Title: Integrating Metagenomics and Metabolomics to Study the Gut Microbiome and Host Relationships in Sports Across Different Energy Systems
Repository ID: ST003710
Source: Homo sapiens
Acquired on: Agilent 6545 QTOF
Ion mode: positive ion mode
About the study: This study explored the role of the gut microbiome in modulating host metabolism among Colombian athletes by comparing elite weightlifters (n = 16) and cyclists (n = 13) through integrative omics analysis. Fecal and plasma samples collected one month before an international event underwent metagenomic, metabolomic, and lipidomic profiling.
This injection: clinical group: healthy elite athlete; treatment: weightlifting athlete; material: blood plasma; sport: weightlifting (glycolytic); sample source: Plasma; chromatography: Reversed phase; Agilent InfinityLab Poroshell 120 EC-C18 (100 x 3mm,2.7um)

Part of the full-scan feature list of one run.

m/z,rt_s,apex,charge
157.050,409,3.2e3,-
414.337,409,1.6e3,-
270.280,414,1.5e3,-
121.101,419,1.3e3,-
253.196,420,7.5e3,-
464.119,420,2.6e3,-
505.145,420,2.5e3,-
209.154,420,1.8e3,-
109.101,426,2.2e3,-
373.275,429,1.6e3,-
102.947,429,1.4e3,-
198.186,431,4.7e3,-
226.180,431,3.5e3,-
151.075,431,2.1e3,-
601.262,431,1.3e3,-
163.148,431,1.3e3,-
414.300,432,2.1e3,-
255.159,435,2.0e3,-
294.168,435,1.8e3,-
85.945,435,1.8e3,-
283.242,437,5.4e3,1
347.222,437,2.1e3,-
117.935,439,1.7e3,-
105.034,440,1.6e3,-
358.259,442,2.2e3,1
118.097,442,1.4e3,-
165.091,442,1.3e3,-
414.300,443,2.4e3,-
161.096,443,1.5e3,-
777.694,445,3.7e3,-
90.903,445,1.3e3,-
72.946,446,2.0e3,-
346.009,447,2.3e3,-
242.284,448,6.2e3,-
255.211,448,1.8e3,-
142.159,449,1.4e3,-
919.782,450,8.6e3,-
830.200,450,7.5e3,-
919.637,450,7.5e3,1
804.809,450,5.6e3,2
663.964,450,5.0e3,-
246.153,450,4.6e3,-
664.063,450,3.4e3,-
715.503,450,3.1e3,3
1072.745,450,2.7e3,2
1073.412,450,2.0e3,-
715.947,450,1.9e3,-
919.925,451,8.0e3,-
805.062,451,7.4e3,-
737.400,451,6.5e3,-
664.164,451,5.5e3,-
920.210,451,4.8e3,-
830.324,451,4.7e3,-
715.612,451,4.3e3,-
663.861,451,3.7e3,-
829.756,451,3.4e3,-
947.652,451,3.0e3,-
948.139,451,2.5e3,-
414.300,451,2.4e3,-
948.293,451,2.3e3,2
1072.573,451,2.2e3,3
663.758,451,2.0e3,-
948.444,451,1.7e3,2
664.462,451,1.3e3,-
948.511,452,8.8e3,-
947.795,452,8.2e3,1
829.447,452,7.7e3,1
948.654,452,6.5e3,-
804.936,452,6.3e3,-
920.067,452,5.4e3,-
738.069,452,5.2e3,-
715.723,452,4.0e3,-
512.268,452,3.8e3,-
919.496,452,3.1e3,1
737.291,452,2.6e3,-
121.064,452,2.4e3,-
948.279,452,2.2e3,-
663.763,452,2.2e3,2
163.075,452,2.1e3,-
948.705,452,1.3e3,-
804.687,453,4.5e3,2
1073.077,453,3.4e3,-
829.323,453,2.7e3,-
920.355,453,2.2e3,-
805.439,453,2.2e3,-
716.058,453,1.8e3,-
85.945,453,1.6e3,-
726.284,453,1.3e3,-
257.227,454,3.9e3,-
112.099,454,1.4e3,-
299.139,455,8.1e3,-
568.244,455,7.4e3,1
584.263,455,4.9e3,-
583.256,455,3.3e3,-
607.253,455,2.9e3,-
637.176,455,1.4e3,-
301.153,455,1.3e3,-
285.123,456,4.6e3,-
664.365,456,1.7e3,-
116.974,456,1.4e3,-
357.279,456,1.4e3,-
715.388,458,1.7e3,-
109.101,458,1.4e3,-
251.128,459,2.0e3,-
98.951,459,1.4e3,-
209.117,460,3.9e3,-
1047.837,460,1.8e3,-
737.296,460,1.3e3,-
412.285,461,5.6e3,1
430.295,461,5.5e3,1
466.317,461,4.6e3,-
414.300,461,3.1e3,1
450.322,461,2.9e3,-
448.306,461,2.3e3,-
488.297,461,2.0e3,-
643.381,461,1.7e3,-
433.315,461,1.6e3,-
1080.181,461,1.4e3,-
626.356,462,2.3e3,-
210.185,462,1.8e3,-
266.249,462,1.4e3,-
464.283,465,6.0e3,1
72.946,467,1.8e3,-
328.249,468,8.5e3,1
177.128,468,3.9e3,-
149.023,468,3.3e3,-
585.270,469,7.2e3,1
947.789,470,1.6e3,-
340.248,470,1.5e3,-
257.175,472,6.3e3,-
198.186,472,4.7e3,-
275.201,472,4.3e3,1
87.925,472,1.7e3,-
804.811,472,1.5e3,-
233.190,473,3.5e3,-
360.275,473,2.9e3,1
207.175,473,2.6e3,-
249.222,473,2.1e3,-
948.654,474,1.7e3,-
920.072,476,1.7e3,-
512.335,478,3.3e3,-
948.086,478,2.7e3,-
347.222,478,1.3e3,-
107.049,479,7.4e3,-
318.079,479,2.9e3,-
295.063,479,2.5e3,-
281.052,479,2.4e3,-
487.228,479,1.3e3,-
334.123,480,4.1e3,-
346.009,480,1.7e3,-
384.275,480,1.7e3,-
147.081,480,1.5e3,-
211.169,480,1.4e3,-
95.086,481,2.2e3,-
149.060,481,1.4e3,-
223.133,482,6.2e3,-
250.178,482,4.9e3,1
109.101,482,3.8e3,-
123.117,483,1.5e3,-
119.088,483,1.3e3,-
205.122,483,1.3e3,-
193.159,484,1.9e3,-
175.148,485,1.7e3,-
228.196,485,1.5e3,-
340.249,486,4.5e3,-
616.252,487,1.6e3,-
173.096,487,1.3e3,-
261.055,488,5.4e3,-
262.046,488,2.4e3,-
195.102,488,2.3e3,-
342.030,488,2.0e3,-
948.236,488,1.4e3,-
279.094,490,7.2e3,1
223.064,490,2.9e3,-
207.033,490,1.7e3,-
225.043,491,3.1e3,-
262.216,491,2.0e3,-
222.113,491,1.3e3,-
158.028,492,1.4e3,-
77.039,493,4.2e3,-
340.250,493,2.5e3,-
330.265,494,5.9e3,-
829.704,494,1.4e3,-
718.780,496,1.3e3,-
225.197,497,2.7e3,-
601.266,497,2.0e3,-
416.317,499,5.2e3,1
289.216,499,5.1e3,1
89.940,499,2.3e3,-
448.306,499,1.8e3,-
718.279,500,1.6e3,-
128.951,501,1.6e3,-
617.260,501,1.3e3,-
260.168,502,1.3e3,-
1026.516,503,1.9e3,-
1026.269,504,1.3e3,2
116.972,505,1.7e3,-
305.047,506,3.3e3,-
273.109,506,2.6e3,-
249.222,507,3.2e3,-
